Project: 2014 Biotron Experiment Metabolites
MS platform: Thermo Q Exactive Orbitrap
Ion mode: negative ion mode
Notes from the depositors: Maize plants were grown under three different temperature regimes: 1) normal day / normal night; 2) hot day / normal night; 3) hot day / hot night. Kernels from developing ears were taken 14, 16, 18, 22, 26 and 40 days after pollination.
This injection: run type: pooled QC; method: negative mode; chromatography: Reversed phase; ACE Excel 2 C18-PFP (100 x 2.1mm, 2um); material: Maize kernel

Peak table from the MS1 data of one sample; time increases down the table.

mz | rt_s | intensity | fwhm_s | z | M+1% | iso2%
350.071 | 382 | 2.5e5 | 4 | 1 | 12 | -
328.090 | 382 | 8.8e4 | 4 | - | - | -
418.059 | 382 | 7.9e4 | 4 | 1 | 17 | -
441.124 | 382 | 5.7e4 | 5 | 1 | 21 | -
294.029 | 382 | 4.8e4 | 5 | - | - | -
88.003 | 383 | 1.2e5 | 114 | - | - | -
362.051 | 383 | 6.4e4 | 5 | - | - | -
112.972 | 384 | 3.8e4 | 4 | - | - | -
111.009 | 384 | 3.4e4 | 13 | - | - | -
459.171 | 385 | 3.3e4 | 5 | - | - | -
96.960 | 387 | 2.0e5 | 6 | - | - | -
482.962 | 387 | 4.2e4 | 82 | - | - | -
112.972 | 387 | 4.0e4 | 4 | - | - | -
100.004 | 389 | 1.3e5 | 16 | - | - | -
98.024 | 389 | 8.1e4 | 347 | - | - | -
96.960 | 389 | 2.0e5 | 6 | - | - | -
111.009 | 390 | 3.3e4 | 4 | - | - | -
271.941 | 390 | 9.3e4 | 87 | - | - | -
112.982 | 390 | 6.1e4 | 12 | - | - | -
112.972 | 392 | 3.9e4 | 3 | - | - | -
90.994 | 392 | 3.3e4 | 7 | - | - | -
188.933 | 393 | 7.7e4 | 306 | - | - | -
92.007 | 393 | 2.0e5 | 10 | - | - | -
303.084 | 394 | 5.0e4 | 4 | - | - | -
257.078 | 394 | 8.0e4 | 4 | 1 | 12 | -
230.530 | 394 | 4.1e4 | 4 | - | - | -
462.066 | 395 | 2.3e5 | 4 | 1 | 17 | -
484.048 | 395 | 7.4e4 | 4 | 1 | 23 | -
312.072 | 395 | 7.1e4 | 4 | - | - | -
279.108 | 395 | 7.2e4 | 4 | - | - | -
538.127 | 396 | 5.6e4 | 4 | - | - | -
111.009 | 396 | 5.1e4 | 3 | - | - | -
294.915 | 396 | 3.6e4 | 110 | - | - | -
96.960 | 397 | 2.0e5 | 5 | - | - | -
128.035 | 397 | 4.6e4 | 35 | - | - | -
111.009 | 397 | 5.3e4 | 5 | - | - | -
344.099 | 397 | 4.9e4 | 4 | - | - | -
401.109 | 397 | 3.7e4 | 4 | - | - | -
536.112 | 398 | 4.2e5 | 4 | 1 | 22 | 8
200.056 | 398 | 7.0e4 | 11 | - | - | -
